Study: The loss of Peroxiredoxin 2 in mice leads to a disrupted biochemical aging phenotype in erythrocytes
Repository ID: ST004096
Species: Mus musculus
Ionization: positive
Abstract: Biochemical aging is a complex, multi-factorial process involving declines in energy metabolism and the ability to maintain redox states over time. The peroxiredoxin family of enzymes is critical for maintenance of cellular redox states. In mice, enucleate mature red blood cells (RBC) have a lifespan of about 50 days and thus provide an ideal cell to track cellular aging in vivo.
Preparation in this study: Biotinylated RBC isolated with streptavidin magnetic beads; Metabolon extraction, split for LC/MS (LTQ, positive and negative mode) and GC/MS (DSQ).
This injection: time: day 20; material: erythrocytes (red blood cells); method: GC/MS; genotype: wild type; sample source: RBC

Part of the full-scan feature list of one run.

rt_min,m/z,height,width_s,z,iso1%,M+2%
11.91,96.2,6.4e4,2,-,-,-
11.92,190.7,7.0e4,2,-,-,-
11.92,206.2,6.6e4,2,-,-,-
11.93,369.3,1.7e5,1,1,28,-
11.93,387.2,1.7e5,1,-,-,-
11.93,315.3,1.6e5,1,1,25,-
11.93,225.2,1.3e5,1,-,-,-
11.93,388.3,8.0e4,1,-,-,-
11.93,212.2,7.6e4,1,-,-,-
11.93,314.1,7.1e4,2,-,-,-
11.93,217.1,7.0e4,1,-,-,-
11.93,211.0,2.8e5,1,-,-,-
11.93,133.1,9.0e4,2,-,-,-
11.93,283.2,8.7e4,1,-,-,-
11.93,341.1,8.1e4,2,-,-,-
11.93,252.9,6.5e4,2,1,29,-
11.93,193.1,6.2e4,5,-,-,-
11.94,86.2,7.9e4,1,-,-,-
11.95,146.5,1.2e5,2,-,-,-
11.95,96.1,7.8e4,1,-,-,-
11.96,281.1,9.1e4,7,-,-,-
11.96,341.1,6.6e4,1,-,-,-
11.97,72.7,1.9e5,1,-,-,-
12.01,133.0,9.8e4,6,-,-,-
12.01,211.3,8.3e4,3,-,-,-
12.01,206.4,8.1e4,2,-,-,-
12.01,221.1,7.5e4,1,-,-,-
12.01,208.6,6.7e4,2,-,-,-
12.02,299.1,2.0e5,2,1,30,21
12.02,211.0,1.9e5,1,1,23,12
12.02,72.2,1.5e5,2,-,-,-
12.02,227.2,1.4e5,1,-,-,-
12.02,342.2,1.4e5,2,-,-,-
12.02,191.1,1.3e5,2,-,-,-
12.02,315.3,1.2e5,1,-,-,-
12.02,343.2,1.0e5,1,-,-,-
12.02,243.2,9.4e4,1,1,14,-
12.02,217.3,7.7e4,2,-,-,-
12.02,204.3,6.0e4,1,-,-,-
12.02,146.7,2.6e5,2,-,-,-
12.02,192.1,8.5e4,1,-,-,-
12.02,341.0,6.3e4,1,-,-,-
12.03,133.2,7.2e4,5,-,-,-
12.04,66.9,1.2e5,2,-,-,-
12.05,80.2,8.7e4,1,-,-,-
12.05,94.1,7.7e4,1,-,-,-
12.05,54.1,6.2e4,3,-,-,-
12.05,67.2,1.4e5,1,-,-,-
12.06,74.1,1.4e5,1,-,-,-
12.06,131.1,8.3e4,1,-,-,-
12.06,221.2,7.1e4,3,-,-,-
12.06,130.2,7.0e4,2,-,-,-
12.06,341.1,6.6e4,1,-,-,-
12.07,129.1,2.7e5,2,-,-,-
12.07,69.1,2.3e5,1,-,-,-
12.07,55.1,2.0e5,2,-,-,-
12.07,339.2,1.9e5,2,1,35,-
12.07,96.1,1.7e5,1,-,-,-
12.07,145.1,9.2e4,2,-,-,-
12.07,71.2,8.6e4,1,-,-,-
12.07,81.0,8.5e4,2,-,-,-
12.07,95.2,8.4e4,3,-,-,-
12.07,98.0,7.2e4,1,-,-,-
12.07,132.0,7.1e4,1,-,-,-
12.07,56.2,6.6e4,2,-,-,-
12.07,68.1,6.3e4,3,-,-,-
12.07,339.5,1.0e5,3,-,-,-
12.07,83.0,8.9e4,2,-,-,-
12.07,57.2,8.6e4,1,-,-,-
12.07,265.1,6.9e4,1,-,-,-
12.09,148.2,9.9e4,2,-,-,-
12.09,205.9,7.6e4,1,-,-,-
12.13,193.4,6.2e4,2,-,-,-
12.14,299.1,1.0e5,5,-,-,-
12.15,72.5,2.2e5,2,-,-,-
12.15,281.1,1.2e5,6,-,-,-
12.15,93.1,6.5e4,1,-,-,-
12.16,74.2,2.8e5,1,-,-,-
12.16,55.1,2.7e5,2,-,-,-
12.16,131.1,1.9e5,1,-,-,-
12.16,57.1,1.8e5,1,-,-,-
12.16,69.1,1.8e5,1,-,-,-
12.16,133.1,1.2e5,1,-,-,-
12.16,97.1,8.4e4,1,-,-,-
12.16,185.3,8.1e4,1,-,-,-
12.16,111.2,7.6e4,1,-,-,-
12.16,75.9,7.2e4,3,-,-,-
12.16,171.3,7.1e4,1,-,-,-
12.16,71.2,7.0e4,1,-,-,-
12.16,201.2,6.9e4,1,-,-,-
12.16,197.4,6.8e4,1,-,-,-
12.16,149.2,6.3e4,2,-,-,-
12.16,205.7,6.2e4,4,-,-,-
12.16,81.3,6.1e4,2,-,-,-
12.16,143.3,6.1e4,1,-,-,-
12.16,67.1,7.4e4,1,-,-,-
12.16,56.2,7.0e4,1,-,-,-
12.16,98.1,6.5e4,1,-,-,-
12.16,95.7,6.0e4,2,-,-,-
12.17,116.6,1.2e5,2,-,-,-
